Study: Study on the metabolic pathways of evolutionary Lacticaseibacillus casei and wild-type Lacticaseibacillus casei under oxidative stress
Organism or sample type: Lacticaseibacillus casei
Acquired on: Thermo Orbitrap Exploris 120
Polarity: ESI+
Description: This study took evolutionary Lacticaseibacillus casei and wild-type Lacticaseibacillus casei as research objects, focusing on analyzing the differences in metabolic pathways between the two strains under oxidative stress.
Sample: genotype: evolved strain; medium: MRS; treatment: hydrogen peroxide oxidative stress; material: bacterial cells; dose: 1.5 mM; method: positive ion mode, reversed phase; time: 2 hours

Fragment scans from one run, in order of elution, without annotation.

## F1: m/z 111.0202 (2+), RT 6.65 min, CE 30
>15%: 90.5069; 111.0202; 99.5122; 78.9990; 88.0042. <15%: 83.9968; 115.9640; 91.5046; 138.9800; 131.5333; 91.0090; 133.9746; 69.9937; 79.9966.

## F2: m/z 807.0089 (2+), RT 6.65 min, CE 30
>15%: 309.2786; 1287.7140; 1288.7194; 1331.7555; 481.2635. <15%: 310.2825; 437.2350; 525.2870; 1332.7645; 1463.9075; 1375.8535; 1419.8771; 393.2091; 349.1818.

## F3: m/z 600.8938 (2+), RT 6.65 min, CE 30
>15%: 311.2945; 873.4660; 874.4695; 312.2979; 602.4543; 917.4921. <15%: 133.0860; 135.1169; 963.6232; 1007.6478; 586.4230; 263.2368; 919.6097; 545.4926.

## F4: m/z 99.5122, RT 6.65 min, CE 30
>15%: 69.0336; 83.0856.

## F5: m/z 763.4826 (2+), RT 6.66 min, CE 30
>15%: 309.2789; 1199.6626; 184.0733; 1200.6650; 1243.6974; 310.2818; 481.2632. <15%: 437.2369; 1244.6914; 525.2885; 1287.8019; 1201.6591; 1331.8267; 393.2100.

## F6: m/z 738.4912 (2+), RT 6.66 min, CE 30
>15%: 309.2787; 433.2325; 310.2817. <15%: 177.1120; 457.2320; 307.2619; 323.2940; 239.1495; 195.1230; 306.2477; 305.2455; 313.2709; 155.0692; 175.0950.

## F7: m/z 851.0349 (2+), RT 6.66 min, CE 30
>15%: 309.2787; 1375.7716; 1376.7678; 1419.8151; 310.2823. <15%: 481.2625; 525.2892; 1463.9065; 1420.8137; 437.2358; 1507.9355; 1551.9609; 393.2086; 349.1831.

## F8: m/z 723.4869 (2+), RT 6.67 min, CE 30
>15%: 551.3282; 607.3914; 495.2659; 309.2790; 663.4536. <15%: 552.3304; 608.3898; 705.5813; 307.2614; 313.2733; 177.1125; 1399.8658; 496.2707; 184.0740.

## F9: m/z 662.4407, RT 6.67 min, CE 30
>15%: 495.2654; 551.3283; 439.2030. <15%: 607.3912; 89.0597; 383.1405; 307.2631; 133.0859.

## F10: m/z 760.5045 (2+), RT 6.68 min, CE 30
>15%: 309.2786; 184.0732. <15%: 310.2820; 177.1120; 313.2736; 314.2766; 239.1480; 155.0704; 283.1749; 175.0971; 331.1736; 305.2472; 243.1230; 195.1231.

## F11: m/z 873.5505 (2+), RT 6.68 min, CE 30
>15%: 873.5592; 309.2786; 1419.7977; 1420.7979. <15%: 310.2801; 1463.8400; 1464.8453; 525.2888; 481.2622; 1421.7900; 437.2354; 1507.9341; 569.3154; 393.2095.

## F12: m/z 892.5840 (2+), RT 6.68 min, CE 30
>15%: 309.2787; 892.5960. <15%: 310.2821; 177.1121; 810.4873; 283.1744; 155.0704; 175.0959.

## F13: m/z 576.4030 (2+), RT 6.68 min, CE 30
>15%: 311.2945; 133.0859; 312.2978. <15%: 352.2515; 334.2411; 177.1122; 155.0703; 264.2693; 265.0446; 123.1170; 131.0704; 124.0063; 292.3001; 558.4543.

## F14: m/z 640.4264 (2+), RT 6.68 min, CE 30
>15%: 307.2632; 133.0859; 177.1122; 622.6110. <15%: 308.2665; 155.0704; 309.2782; 621.5998; 289.2531; 175.0966; 173.0801; 282.2789; 137.0599; 167.1428.

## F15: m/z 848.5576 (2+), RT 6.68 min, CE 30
>15%: 309.2787. <15%: 310.2810; 667.6437; 177.1123; 668.6434; 282.2791; 239.1475; 283.1740; 186.0583; 184.0728; 175.0962; 155.0693; 649.6306; 283.2835.

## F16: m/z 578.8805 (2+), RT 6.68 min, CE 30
>15%: 311.2945; 829.4396; 830.4440; 873.4659; 312.2976. <15%: 963.6214; 919.5940; 1007.6476; 1139.7258; 874.4662; 133.0860; 875.5754; 309.2796; 697.3627.

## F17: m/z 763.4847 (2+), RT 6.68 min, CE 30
>15%: 309.2787; 1199.6613; 184.0733; 1200.6613; 1243.6940; 310.2824; 1244.6969. <15%: 481.2626; 437.2368; 525.2888; 1201.6611; 393.2086; 1375.8505; 1331.8264.

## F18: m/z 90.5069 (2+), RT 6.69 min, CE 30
>15%: 44.0495. <15%: 95.2771; 54.7969; 63.2248; 58.2347; 45.6662.

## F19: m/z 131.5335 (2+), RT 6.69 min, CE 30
>15%: 111.0202; 90.5069; 99.5122; 86.0964. <15%: 131.5334; 112.0178; 88.0042; 78.9989; 111.5218; 91.5046; 100.5099; 91.0089; 100.0140; 115.9641.

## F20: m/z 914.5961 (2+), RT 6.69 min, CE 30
>15%: 309.2787. <15%: 310.2823; 177.1121; 832.5030; 305.2476; 311.2932; 306.2507; 831.5040; 283.1746; 155.0703; 307.2613; 833.0017; 175.0966.

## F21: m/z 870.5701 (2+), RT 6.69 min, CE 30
>15%: 309.2786; 310.2823. <15%: 177.1120; 175.0963; 155.0702; 311.2885; 283.1751; 239.1492.

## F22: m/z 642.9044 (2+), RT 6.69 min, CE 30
>15%: 961.5186; 307.2632; 962.5216; 1005.5441. <15%: 1091.6730; 1003.6169; 1047.6454; 1135.6987; 624.5934; 311.2942; 308.2659; 785.4041; 1006.5473; 829.4351.

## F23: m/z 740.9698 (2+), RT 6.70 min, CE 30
>15%: 309.2788; 1155.6350; 1156.6394; 1199.6661; 310.2824; 1200.6691; 742.4918. <15%: 481.2623; 437.2364; 1463.9127; 1157.6439; 1464.9067; 1243.7725; 1287.8000.

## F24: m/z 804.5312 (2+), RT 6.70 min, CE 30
>15%: 309.2787. <15%: 310.2820; 177.1122; 155.0702; 184.0741; 239.1487; 175.0969; 283.1745; 287.1484; 199.0965.

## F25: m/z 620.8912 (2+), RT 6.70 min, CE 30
>15%: 917.4922; 307.2629; 918.4955; 961.5184; 311.2943; 133.0860; 1047.6458. <15%: 1003.6167; 959.5898; 1091.6726; 962.5178; 602.4317; 785.4031; 308.2666.

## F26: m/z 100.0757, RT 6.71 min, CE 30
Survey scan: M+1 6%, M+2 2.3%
>15%: 100.0757. <15%: 59.0604.

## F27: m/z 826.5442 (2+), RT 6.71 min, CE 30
>15%: 309.2788. <15%: 310.2824; 177.1120; 184.0733; 262.2519; 239.1489; 155.0705; 175.0962; 306.2514; 305.2466; 283.1739; 195.1230.

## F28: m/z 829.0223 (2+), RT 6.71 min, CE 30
>15%: 309.2787; 1331.7423; 1332.7445; 1375.7841; 310.2823. <15%: 525.2889; 481.2629; 1376.7823; 437.2354; 1463.9165; 1419.8855; 393.2097; 1507.9324; 166.0985.

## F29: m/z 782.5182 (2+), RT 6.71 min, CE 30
>15%: 309.2787. <15%: 310.2822; 177.1122; 184.0734; 155.0698; 239.1484; 306.2497; 195.1220; 305.2473; 287.1454; 283.1756; 199.0961; 331.1753.

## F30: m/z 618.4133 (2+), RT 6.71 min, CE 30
>15%: 307.2631; 600.4387; 133.0861; 601.4361; 308.2661; 177.1121; 155.0705. <15%: 585.4182; 322.1444; 334.2418; 309.2795; 603.4604; 308.1284; 135.1169.
